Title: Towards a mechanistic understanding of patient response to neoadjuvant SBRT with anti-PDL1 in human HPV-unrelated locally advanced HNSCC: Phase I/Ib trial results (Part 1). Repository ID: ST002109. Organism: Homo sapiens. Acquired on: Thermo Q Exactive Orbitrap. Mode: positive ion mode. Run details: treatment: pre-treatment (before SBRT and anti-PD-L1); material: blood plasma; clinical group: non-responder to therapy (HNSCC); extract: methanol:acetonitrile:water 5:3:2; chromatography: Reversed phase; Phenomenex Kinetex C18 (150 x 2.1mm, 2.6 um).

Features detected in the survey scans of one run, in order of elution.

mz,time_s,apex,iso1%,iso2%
231.971,34,9.0e4,-,-
177.518,34,8.5e4,-,-
68.983,34,2.7e5,-,-
101.053,34,2.5e5,-,-
165.051,34,2.0e5,-,-
149.016,34,1.9e5,-,-
170.041,34,1.9e5,-,-
283.993,34,1.8e5,-,-
268.015,34,1.6e5,-,-
65.012,34,1.4e5,-,-
270.964,34,1.4e5,-,-
92.041,34,1.3e5,-,-
159.014,34,1.2e5,-,-
71.532,34,1.1e5,-,-
196.973,34,1.0e5,-,-
106.038,34,1.0e5,-,-
229.938,34,7.6e4,-,-
218.984,34,2.2e5,-,-
147.516,34,2.2e5,-,-
291.976,34,2.0e5,-,-
80.035,34,1.9e5,-,-
96.535,34,1.7e5,-,-
201.072,34,1.4e5,-,-
174.025,34,1.3e5,-,-
284.938,35,3.0e5,-,-
168.010,35,2.8e5,-,-
501.086,35,2.4e5,35,-
177.996,35,2.1e5,-,-
274.942,35,2.1e5,-,-
253.047,35,1.9e5,-,-
337.075,35,1.8e5,-,-
79.517,35,1.8e5,-,-
127.003,35,1.7e5,-,-
346.908,35,1.7e5,-,-
427.068,35,1.6e5,-,-
136.008,35,1.4e5,-,-
238.000,35,1.3e5,-,-
140.002,35,1.3e5,-,-
88.953,35,1.2e5,-,-
326.931,35,1.2e5,-,-
103.548,35,1.0e5,-,-
532.861,35,3.0e5,-,-
668.834,35,3.0e5,-,-
559.131,35,2.9e5,-,-
106.029,35,2.9e5,-,-
259.937,35,2.7e5,-,-
124.544,35,2.6e5,-,-
104.532,35,2.5e5,-,-
80.989,35,2.5e5,-,-
332.948,35,2.3e5,-,-
485.112,35,2.3e5,-,-
67.511,35,2.3e5,-,-
213.018,35,2.2e5,-,-
143.011,35,2.2e5,-,-
264.961,35,2.2e5,-,-
396.885,35,2.2e5,-,-
736.821,35,2.1e5,-,-
321.034,35,2.0e5,-,-
649.123,35,1.9e5,59,-
186.019,35,1.7e5,-,-
106.964,35,1.6e5,-,-
353.049,35,1.4e5,-,-
148.976,35,1.3e5,-,-
93.025,35,1.3e5,-,-
190.002,35,1.1e5,-,-
112.038,35,9.3e4,-,-
181.028,35,8.9e4,-,-
70.512,35,8.6e4,-,-
180.044,35,3.1e5,-,-
157.028,35,3.1e5,-,-
81.017,35,3.0e5,-,-
97.534,35,2.9e5,-,-
103.532,35,2.5e5,-,-
101.528,35,2.4e5,-,-
606.864,35,2.4e5,-,-
113.529,35,2.3e5,-,-
674.852,35,2.3e5,-,-
389.022,35,2.1e5,-,-
292.915,35,2.1e5,-,-
411.093,35,2.1e5,-,-
88.526,35,2.0e5,-,-
224.927,35,1.7e5,-,-
134.013,35,1.6e5,-,-
80.017,35,1.5e5,-,-
804.804,35,1.5e5,-,-
106.992,35,1.2e5,-,-
306.893,36,2.6e5,-,-
309.131,36,2.5e5,-,-
968.796,36,2.3e5,-,-
273.946,36,2.2e5,-,-
301.141,36,2.0e5,-,-
612.881,36,2.0e5,-,-
524.832,36,2.0e5,-,-
592.819,36,1.9e5,-,-
796.781,36,1.9e5,-,-
388.857,36,1.9e5,-,-
680.868,36,1.7e5,-,-
864.767,36,1.6e5,-,-
578.845,36,9.1e4,-,-
916.781,36,3.0e5,-,-
